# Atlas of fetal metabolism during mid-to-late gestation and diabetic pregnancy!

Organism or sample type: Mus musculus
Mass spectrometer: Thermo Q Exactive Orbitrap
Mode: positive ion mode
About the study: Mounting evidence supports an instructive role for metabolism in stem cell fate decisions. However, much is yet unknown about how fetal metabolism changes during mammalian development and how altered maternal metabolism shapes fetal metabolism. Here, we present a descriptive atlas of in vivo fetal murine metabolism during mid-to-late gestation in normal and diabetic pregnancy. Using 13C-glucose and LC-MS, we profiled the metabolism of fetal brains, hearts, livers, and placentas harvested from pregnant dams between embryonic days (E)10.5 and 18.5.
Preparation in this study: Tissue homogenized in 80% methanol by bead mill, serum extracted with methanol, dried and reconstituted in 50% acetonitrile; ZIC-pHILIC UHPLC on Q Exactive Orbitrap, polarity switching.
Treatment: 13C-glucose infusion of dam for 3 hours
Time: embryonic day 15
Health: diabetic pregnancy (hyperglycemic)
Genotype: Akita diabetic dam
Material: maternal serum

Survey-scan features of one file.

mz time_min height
408.0860 5.47 3.4e4
630.1111 5.47 3.2e4
604.1370 5.47 3.2e4
201.0145 5.47 3.1e4
188.0911 5.47 3.1e4
447.0369 5.47 2.9e4
145.0967 5.47 2.7e4
131.0818 5.47 2.6e4
119.0926 5.47 2.5e4
356.2163 5.52 1.5e5
422.1030 5.52 1.5e5
526.1597 5.52 1.4e5
222.0964 5.52 1.0e5
224.1120 5.52 7.6e4
318.1915 5.52 6.4e4
216.1222 5.52 5.8e4
661.0769 5.52 4.1e4
316.1744 5.52 3.7e4
408.1067 5.52 3.1e4
359.1831 5.52 2.9e4
168.0649 5.52 2.9e4
193.1178 5.52 2.8e4
806.5656 5.52 2.7e4
605.0280 5.52 2.6e4
104.0427 5.52 2.4e4
512.0975 5.52 2.3e4
193.1330 5.52 2.1e4
118.0998 5.57 3.3e5
124.0867 5.57 1.8e5
249.1070 5.57 1.1e5
614.1785 5.57 1.0e5
158.0442 5.57 5.1e4
130.1020 5.57 5.1e4
155.0098 5.57 4.9e4
339.1749 5.57 4.8e4
667.0848 5.57 4.2e4
245.0758 5.57 3.8e4
421.1067 5.57 3.7e4
658.2034 5.57 3.2e4
500.2946 5.57 2.6e4
212.0778 5.57 2.5e4
157.1694 5.57 2.3e4
104.0822 5.57 2.2e4
143.1062 5.57 1.9e4
118.1208 5.62 3.4e5
118.0734 5.62 2.7e5
341.1724 5.62 2.0e5
164.0734 5.62 1.3e5
194.1016 5.62 1.1e5
212.0627 5.62 9.7e4
245.0150 5.62 8.9e4
212.1048 5.62 7.8e4
170.1158 5.62 5.3e4
272.0882 5.62 5.1e4
656.1452 5.62 5.1e4
731.2583 5.62 4.5e4
500.0800 5.62 4.4e4
162.0214 5.62 4.4e4
212.1374 5.62 3.2e4
368.2164 5.62 2.9e4
352.1699 5.62 2.8e4
172.0362 5.62 2.7e4
304.1490 5.62 2.6e4
201.1114 5.62 2.4e4
168.0683 5.62 2.0e4
736.2610 5.62 2.0e4
188.1023 5.62 1.9e4
118.0817 5.68 1.9e5
327.0065 5.68 7.7e4
84.0811 5.68 5.8e4
482.1527 5.68 5.3e4
171.0892 5.68 5.2e4
336.2002 5.68 5.1e4
130.1253 5.68 5.0e4
763.3956 5.68 3.5e4
116.1432 5.68 2.6e4
183.1010 5.68 1.6e4
116.0559 5.73 1.9e5
118.1190 5.73 1.8e5
116.0519 5.73 6.4e4
147.0469 5.73 4.9e4
130.0694 5.73 4.7e4
212.1734 5.73 4.4e4
127.0499 5.73 4.2e4
615.1817 5.73 4.2e4
81.4720 5.73 3.9e4
119.0919 5.73 3.1e4
187.1071 5.73 2.4e4
394.0912 5.73 1.9e4
118.0723 5.78 3.0e5
70.0656 5.78 2.8e5
117.0676 5.78 1.8e5
160.0963 5.78 1.3e5
267.0576 5.78 9.2e4
745.2522 5.78 7.0e4
657.2001 5.78 7.0e4
212.1246 5.78 6.1e4
245.1485 5.78 5.0e4
240.1080 5.78 4.8e4
763.6464 5.78 3.1e4
337.1590 5.78 3.0e4
456.1019 5.78 2.6e4
359.1544 5.78 2.4e4
162.0496 5.78 2.1e4
116.0657 5.83 1.9e5
116.0642 5.83 1.2e5
334.1845 5.83 3.1e4
923.5723 5.83 3.1e4
111.0552 5.83 1.9e4
213.1588 5.83 1.6e4
116.0662 5.88 3.3e5
250.1386 5.88 2.8e5
262.1382 5.88 6.9e4
354.2004 5.88 6.8e4
219.1218 5.88 5.1e4
236.1483 5.88 5.1e4
276.1252 5.88 4.5e4
381.1786 5.88 2.4e4
748.2265 5.94 2.2e5
382.1243 5.94 1.0e5
173.0914 5.94 6.1e4
134.0573 5.94 5.0e4
170.1170 5.94 3.8e4
729.2409 5.94 3.1e4
309.1463 5.94 2.9e4
90.0916 5.94 2.3e4
165.1128 5.94 2.0e4
241.1037 5.94 2.0e4
81.2480 5.94 1.9e4
306.0242 5.94 1.8e4
133.0765 5.99 7.4e4
219.1330 5.99 4.4e4
227.1380 5.99 3.7e4
297.1433 5.99 3.1e4
186.1482 5.99 1.7e4
288.1540 5.99 1.7e4
117.0676 6.04 1.9e5
116.0770 6.04 1.2e5
147.0435 6.04 8.4e4
182.1065 6.04 6.6e4
133.0195 6.04 6.5e4
133.1003 6.04 6.4e4
696.0528 6.04 6.0e4
286.1748 6.04 5.9e4
211.1045 6.04 5.5e4
182.0718 6.04 5.0e4
290.1585 6.04 4.9e4
157.0967 6.04 3.8e4
133.0562 6.04 3.3e4
266.1224 6.04 2.4e4
115.0638 6.04 2.3e4
344.1326 6.04 2.2e4
116.1049 6.10 3.4e5
90.0552 6.10 2.3e5
229.1537 6.10 1.9e5
116.0783 6.10 1.8e5
749.2294 6.10 1.0e5
119.0489 6.10 5.4e4
182.1091 6.10 5.0e4
171.0160 6.10 4.9e4
969.1393 6.10 4.5e4
122.0957 6.10 2.3e4
190.1430 6.10 2.0e4
150.1119 6.10 2.0e4
180.1589 6.10 1.8e4
217.1174 6.10 1.8e4
970.2516 6.15 2.6e5
970.1404 6.15 1.6e5
160.1852 6.15 1.6e5
279.0997 6.15 1.3e5
968.3606 6.15 1.2e5
314.1332 6.15 1.0e5
226.0441 6.15 9.7e4
968.8042 6.15 9.5e4
254.1223 6.15 8.6e4
123.0843 6.15 7.8e4
968.6946 6.15 7.7e4
875.0297 6.15 7.6e4
123.0438 6.15 7.6e4
133.0429 6.15 6.2e4
182.1447 6.15 5.8e4
217.1062 6.15 5.5e4
182.0731 6.15 5.3e4
873.4266 6.15 5.0e4
969.0277 6.15 4.8e4
968.2485 6.15 4.6e4
972.0302 6.15 4.6e4
117.0771 6.15 4.4e4
182.0889 6.15 3.6e4
265.1132 6.15 3.0e4
619.1825 6.15 2.2e4
115.0370 6.15 2.0e4
970.3633 6.20 2.9e5
146.0807 6.20 2.3e5
797.2469 6.20 2.1e5
161.0915 6.20 2.0e5
162.0559 6.20 1.3e5
968.4711 6.20 1.2e5
204.0624 6.20 1.1e5
393.1670 6.20 9.9e4
970.0292 6.20 9.5e4
160.1382 6.20 8.8e4
143.0810 6.20 8.7e4
236.1230 6.20 7.7e4
875.7305 6.20 7.0e4
162.1176 6.20 6.8e4
232.1169 6.20 5.4e4
160.1429 6.20 5.2e4
430.1344 6.20 5.1e4
871.7250 6.20 4.5e4
365.1725 6.20 4.0e4
332.1438 6.20 2.9e4
206.0441 6.20 2.7e4
363.1537 6.20 2.2e4
220.0361 6.20 2.1e4
203.1383 6.26 2.9e5
188.0345 6.26 1.3e5
213.0840 6.26 9.8e4
162.1189 6.26 9.7e4
875.4300 6.26 8.1e4
212.1048 6.26 6.0e4
873.5274 6.26 5.8e4
163.1090 6.26 5.2e4
116.0357 6.26 5.0e4
201.1227 6.26 4.0e4
971.3645 6.26 3.9e4
182.0740 6.26 3.8e4
231.0621 6.26 3.8e4
873.3268 6.26 3.8e4
175.0571 6.26 3.7e4
358.2685 6.26 3.7e4
182.0172 6.26 3.5e4
972.8087 6.26 3.4e4
162.1209 6.26 3.2e4
972.2518 6.26 3.0e4
149.0262 6.26 2.9e4
261.1200 6.26 2.9e4
445.1631 6.26 2.4e4
827.2606 6.26 2.0e4
160.0797 6.31 2.8e5
160.1273 6.31 1.7e5
333.1674 6.31 1.7e5
160.1259 6.31 1.5e5
875.3303 6.31 8.9e4
161.1299 6.31 8.6e4
875.5297 6.31 6.6e4
160.1597 6.31 6.0e4
875.1293 6.31 5.6e4
656.1662 6.31 4.9e4
873.6275 6.31 4.3e4
175.0454 6.31 3.9e4
968.1352 6.31 3.2e4
191.0322 6.31 2.5e4
734.1432 6.31 2.2e4
202.0815 6.31 1.9e4
197.0890 6.37 2.9e5
160.1102 6.37 2.4e5
160.1871 6.37 1.8e5
307.1123 6.37 1.5e5
162.0891 6.37 1.5e5
160.1522 6.37 1.2e5
873.7278 6.37 7.2e4
875.2285 6.37 5.1e4
213.0629 6.37 4.5e4
175.0816 6.37 3.6e4
386.1938 6.37 3.5e4
377.1395 6.37 2.6e4
147.0219 6.37 2.5e4
175.0985 6.37 2.4e4
146.9798 6.37 2.3e4
122.0662 6.37 2.1e4
329.0940 6.42 1.9e5
719.2369 6.42 1.4e5
247.1279 6.42 1.3e5
144.1015 6.42 1.3e5
230.1013 6.42 4.6e4
144.9817 6.42 4.3e4
790.2734 6.42 2.9e4
385.1272 6.42 2.7e4
112.0757 6.42 2.4e4
396.9146 6.42 1.9e4
133.0968 6.47 7.7e4
221.0176 6.47 4.5e4
276.1431 6.47 4.2e4
170.0418 6.47 4.0e4
274.1095 6.47 3.6e4
973.1427 6.47 2.9e4
150.0757 6.47 2.7e4
176.1044 6.47 2.5e4
169.1218 6.47 1.9e4
419.1367 6.53 1.4e5
163.0530 6.53 1.1e5
158.1172 6.53 1.0e5
160.0773 6.53 8.6e4
149.1281 6.53 5.1e4
192.1224 6.53 3.4e4
382.1991 6.53 2.9e4
104.0724 6.53 2.8e4
217.0672 6.53 2.3e4
199.1687 6.53 1.8e4
145.0967 6.53 1.5e4
315.1571 6.58 2.2e5
755.2138 6.58 1.7e5
342.2009 6.58 5.3e4
262.1278 6.58 4.7e4
259.0915 6.63 2.8e5
104.0425 6.63 4.4e4
334.1385 6.63 4.2e4
389.1149 6.63 3.9e4
104.0819 6.63 3.4e4
191.1095 6.63 2.1e4
169.0351 6.68 2.6e5
212.0630 6.68 1.9e5
212.0134 6.68 1.8e5
313.9819 6.68 1.0e5
176.1276 6.68 8.9e4
216.0622 6.68 7.9e4
413.0948 6.68 7.8e4
302.0986 6.68 7.4e4
247.0570 6.68 7.3e4
220.0809 6.68 6.9e4
185.0552 6.68 5.0e4
238.0913 6.68 4.1e4
718.0187 6.68 4.1e4
388.1059 6.68 4.0e4
126.8951 6.68 4.0e4
190.0493 6.68 4.0e4
328.1044 6.68 3.8e4
244.1170 6.68 3.5e4
351.1568 6.68 3.4e4
361.1703 6.68 3.4e4
207.0968 6.68 3.1e4
201.1590 6.68 2.5e4
652.1497 6.68 2.2e4
709.0697 6.74 3.4e5
212.1114 6.74 2.3e5
168.0762 6.74 2.3e5
200.1121 6.74 2.2e5
122.0268 6.74 1.7e5
256.1015 6.74 1.6e5
176.0773 6.74 1.5e5
719.0551 6.74 1.5e5
212.1044 6.74 1.5e5
301.0733 6.74 1.4e5
102.1279 6.74 1.2e5
193.0942 6.74 1.1e5
192.0650 6.74 1.1e5
127.0388 6.74 1.1e5
202.0678 6.74 1.0e5
285.1273 6.74 9.4e4
264.1068 6.74 8.6e4
338.0486 6.74 8.5e4
169.0797 6.74 8.4e4
707.0726 6.74 8.1e4
189.1059 6.74 7.4e4
203.0145 6.74 7.3e4
248.1118 6.74 6.9e4
165.0753 6.74 6.9e4
228.1071 6.74 6.3e4
340.0458 6.74 5.8e4
210.0966 6.74 4.8e4
721.0520 6.74 4.8e4
177.0430 6.74 4.4e4
174.0755 6.74 3.2e4
173.0804 6.74 3.0e4
246.1327 6.74 3.0e4
218.1016 6.74 3.0e4
192.0861 6.74 2.9e4
160.0599 6.74 2.3e4
223.0915 6.79 2.9e5
205.0677 6.79 2.6e5
198.0660 6.79 2.3e5
198.0219 6.79 1.8e5
256.1644 6.79 1.4e5
213.0935 6.79 1.3e5
164.0288 6.79 1.1e5
224.0929 6.79 1.0e5
258.1262 6.79 8.8e4
255.1167 6.79 8.4e4
674.1325 6.79 7.8e4
310.1115 6.79 7.7e4
199.0942 6.79 7.4e4
198.0424 6.79 7.2e4
205.1176 6.79 6.7e4
400.2424 6.79 6.6e4
284.9380 6.79 6.4e4
332.0942 6.79 5.3e4
179.0544 6.79 5.3e4
274.0897 6.79 5.2e4
197.0065 6.79 5.1e4
336.0517 6.79 5.0e4
315.0785 6.79 5.0e4
385.0020 6.79 4.9e4
188.0913 6.79 4.0e4
339.0756 6.79 4.0e4
234.1076 6.79 3.8e4
104.0590 6.79 3.6e4
246.0962 6.79 3.4e4
135.0842 6.79 3.3e4
342.0429 6.79 3.3e4
